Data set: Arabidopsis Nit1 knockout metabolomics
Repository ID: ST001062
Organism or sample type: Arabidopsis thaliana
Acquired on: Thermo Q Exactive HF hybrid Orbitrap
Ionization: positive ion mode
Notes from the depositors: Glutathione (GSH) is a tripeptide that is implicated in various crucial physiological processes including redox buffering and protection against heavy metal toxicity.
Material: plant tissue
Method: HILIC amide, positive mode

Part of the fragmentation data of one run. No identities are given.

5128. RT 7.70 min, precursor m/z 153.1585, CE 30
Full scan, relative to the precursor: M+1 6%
# peak_mz|INTENSITY %
153.1586|100
68.1296|16
66.1156|21

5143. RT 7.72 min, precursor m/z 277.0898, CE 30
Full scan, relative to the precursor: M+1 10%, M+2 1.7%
# peak_mz|INTENSITY %
277.0896|100
214.8675|1

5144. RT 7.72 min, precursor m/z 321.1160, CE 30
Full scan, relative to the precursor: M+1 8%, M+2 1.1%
# peak_mz|INTENSITY %
321.2053|1
321.1869|1
321.1157|100
321.0450|1

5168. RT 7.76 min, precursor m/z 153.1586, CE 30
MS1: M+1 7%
# peak_mz|INTENSITY %
153.1585|100
68.1296|15
66.1156|21

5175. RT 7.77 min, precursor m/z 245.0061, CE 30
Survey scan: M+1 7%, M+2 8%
# peak_mz|INTENSITY %
245.0060|100
227.1039|10
160.9884|7
132.0655|11
131.0534|6
130.0494|13
90.0419|6
86.0965|9
72.0813|8
70.0649|7

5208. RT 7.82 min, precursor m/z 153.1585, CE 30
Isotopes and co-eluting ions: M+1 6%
# peak_mz|INTENSITY %
153.1966|1
153.1585|100
153.1285|1
153.0661|1

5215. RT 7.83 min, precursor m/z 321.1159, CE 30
# peak_mz|INTENSITY %
321.1157|100
80.2750|1

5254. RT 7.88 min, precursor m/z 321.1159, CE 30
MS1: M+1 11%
# peak_mz|INTENSITY %
321.1157|100
200.0920|1
154.0863|1

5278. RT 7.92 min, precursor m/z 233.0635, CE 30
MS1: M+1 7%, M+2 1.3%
# peak_mz|INTENSITY %
233.0635|100
212.8915|3

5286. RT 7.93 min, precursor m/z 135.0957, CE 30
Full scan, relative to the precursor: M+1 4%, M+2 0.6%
# peak_mz|INTENSITY %
135.0956|75
117.0849|3
93.0739|100
90.0742|3

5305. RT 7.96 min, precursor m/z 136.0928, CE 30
# peak_mz|INTENSITY %
118.0885|4
94.0772|100
93.0739|68
91.0777|3

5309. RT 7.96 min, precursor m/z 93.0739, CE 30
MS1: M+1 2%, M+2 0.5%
# peak_mz|INTENSITY %
93.0741|100
56.8025|5
54.5675|6

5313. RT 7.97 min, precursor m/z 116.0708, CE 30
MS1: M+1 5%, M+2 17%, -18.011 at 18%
# peak_mz|INTENSITY %
116.0708|26
70.0653|100

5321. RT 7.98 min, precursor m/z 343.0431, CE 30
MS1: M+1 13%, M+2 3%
# peak_mz|INTENSITY %
343.0430|100
212.0585|1
132.0657|4
110.0711|1
70.0653|1

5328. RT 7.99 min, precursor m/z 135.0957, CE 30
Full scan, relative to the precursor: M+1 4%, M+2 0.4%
# peak_mz|INTENSITY %
135.0957|70
93.0740|100

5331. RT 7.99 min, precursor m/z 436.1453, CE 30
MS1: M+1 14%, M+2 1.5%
# peak_mz|INTENSITY %
132.0656|100
86.0601|17
68.0497|3

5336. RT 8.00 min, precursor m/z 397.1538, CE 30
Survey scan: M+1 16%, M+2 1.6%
# peak_mz|INTENSITY %
143.0341|2
125.0234|3
93.0739|100
90.0551|2

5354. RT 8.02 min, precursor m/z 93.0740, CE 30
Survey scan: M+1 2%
# peak_mz|INTENSITY %
93.0737|100
86.5414|10
67.1269|11

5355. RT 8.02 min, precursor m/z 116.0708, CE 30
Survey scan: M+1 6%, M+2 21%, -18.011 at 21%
# peak_mz|INTENSITY %
116.0708|24
70.0653|100

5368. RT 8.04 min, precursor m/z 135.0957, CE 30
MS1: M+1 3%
# peak_mz|INTENSITY %
135.0957|77
93.0739|100
90.0742|3

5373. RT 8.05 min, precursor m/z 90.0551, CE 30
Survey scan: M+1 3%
# peak_mz|INTENSITY %
90.0551|100
80.5783|16

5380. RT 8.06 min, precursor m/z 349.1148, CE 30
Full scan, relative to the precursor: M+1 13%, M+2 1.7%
# peak_mz|INTENSITY %
349.1143|11
187.0616|100
85.0285|2

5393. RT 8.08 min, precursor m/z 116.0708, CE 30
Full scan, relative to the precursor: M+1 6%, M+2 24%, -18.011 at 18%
# peak_mz|INTENSITY %
116.0708|26
70.0653|100

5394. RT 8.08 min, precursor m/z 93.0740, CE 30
# peak_mz|INTENSITY %
93.0738|100
69.3860|17
61.7231|13
58.9836|12
54.9452|14
53.7292|14

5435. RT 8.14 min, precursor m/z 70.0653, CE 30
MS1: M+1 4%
# peak_mz|INTENSITY %
70.0653|100
68.0497|2

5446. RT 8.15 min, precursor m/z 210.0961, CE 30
# peak_mz|INTENSITY %
192.0656|13
164.0707|100
146.0602|27

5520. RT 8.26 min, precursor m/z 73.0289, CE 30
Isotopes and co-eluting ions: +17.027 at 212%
# peak_mz|INTENSITY %
73.0285|38
60.9821|20
56.0580|100
55.0546|32

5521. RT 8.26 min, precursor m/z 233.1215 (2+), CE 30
# peak_mz|INTENSITY %
310.1648|8
251.0916|19
216.0863|11
198.0757|3
179.0708|4
174.0769|3
170.0813|7
156.0767|16
155.5862|18
146.0602|2
134.0452|2
130.0500|4
112.0871|2
110.0714|19
104.0707|22
103.0392|2
86.0601|4
84.0444|4
72.0809|100
70.0652|3
55.0546|4

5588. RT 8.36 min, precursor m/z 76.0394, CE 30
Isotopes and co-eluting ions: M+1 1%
# peak_mz|INTENSITY %
76.0394|100
52.7337|4

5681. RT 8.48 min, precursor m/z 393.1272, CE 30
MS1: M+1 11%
# peak_mz|INTENSITY %
147.0766|100
130.0500|65
101.0711|4
84.0445|13

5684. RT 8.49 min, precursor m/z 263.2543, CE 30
# peak_mz|INTENSITY %
216.1116|100
214.0345|30
130.0496|36
69.0894|25

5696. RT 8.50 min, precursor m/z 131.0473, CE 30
# peak_mz|INTENSITY %
103.0583|3
86.0318|6
85.0478|100
84.0445|27

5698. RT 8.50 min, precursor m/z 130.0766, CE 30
# peak_mz|INTENSITY %
102.0552|3
85.0286|6
84.0445|100

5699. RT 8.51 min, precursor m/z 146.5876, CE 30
# peak_mz|INTENSITY %
130.0500|95
101.0709|8
84.0445|100

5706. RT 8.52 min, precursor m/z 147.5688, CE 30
# peak_mz|INTENSITY %
130.0500|78
104.9736|7
84.0445|100
78.0711|6

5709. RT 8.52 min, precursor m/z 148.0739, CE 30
# peak_mz|INTENSITY %
131.0535|100
103.0586|3
85.0478|84
84.0445|30
58.9074|3

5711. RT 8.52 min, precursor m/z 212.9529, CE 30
# peak_mz|INTENSITY %
196.0617|100
120.0223|72
70.0651|88

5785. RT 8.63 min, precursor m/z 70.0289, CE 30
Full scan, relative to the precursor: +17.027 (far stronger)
# peak_mz|INTENSITY %
70.0289|100
53.0026|2

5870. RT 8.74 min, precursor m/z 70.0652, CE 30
# peak_mz|INTENSITY %
70.0653|100
68.0496|2

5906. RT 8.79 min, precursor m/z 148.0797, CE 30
# peak_mz|INTENSITY %
131.0538|3
130.0499|27
102.0551|34
84.0446|100

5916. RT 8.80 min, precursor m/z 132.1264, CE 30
# peak_mz|INTENSITY %
115.1065|35
114.1028|3
98.0795|6
73.0842|100
72.0809|50
61.0592|10
61.0530|9
60.0560|40

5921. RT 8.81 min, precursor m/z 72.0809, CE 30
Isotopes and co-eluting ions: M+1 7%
# peak_mz|INTENSITY %
72.0809|100
55.0546|1

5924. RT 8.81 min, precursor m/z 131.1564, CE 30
# peak_mz|INTENSITY %
114.1028|27
97.0762|6
72.0810|100
60.0560|37

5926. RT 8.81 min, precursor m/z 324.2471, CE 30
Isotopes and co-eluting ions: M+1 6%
# peak_mz|INTENSITY %
131.1292|100
114.1027|7
72.0809|10
60.0559|8

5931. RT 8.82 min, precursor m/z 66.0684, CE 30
# peak_mz|INTENSITY %
60.0559|30
57.5557|2
56.0499|2
55.0546|100
55.0296|5
53.0391|3

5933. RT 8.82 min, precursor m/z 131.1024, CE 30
# peak_mz|INTENSITY %
114.1027|31
97.0761|5
72.0809|100
60.0559|40

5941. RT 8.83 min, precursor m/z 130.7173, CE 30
# peak_mz|INTENSITY %
114.1027|29
97.0761|6
72.0809|100
60.0559|38

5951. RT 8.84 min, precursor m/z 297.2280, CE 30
# peak_mz|INTENSITY %
131.1292|100
114.1028|7
72.0810|8
60.0560|7

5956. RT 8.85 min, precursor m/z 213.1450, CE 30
# peak_mz|INTENSITY %
158.0273|52
141.0004|100
134.0202|23
97.9022|27

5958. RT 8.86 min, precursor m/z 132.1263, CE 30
# peak_mz|INTENSITY %
115.1063|37
98.0798|7
73.0842|100
72.0810|52
61.0593|10
61.0530|9
60.0560|45

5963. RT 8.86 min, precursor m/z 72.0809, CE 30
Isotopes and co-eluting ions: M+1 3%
# peak_mz|INTENSITY %
72.0809|100
55.0546|1
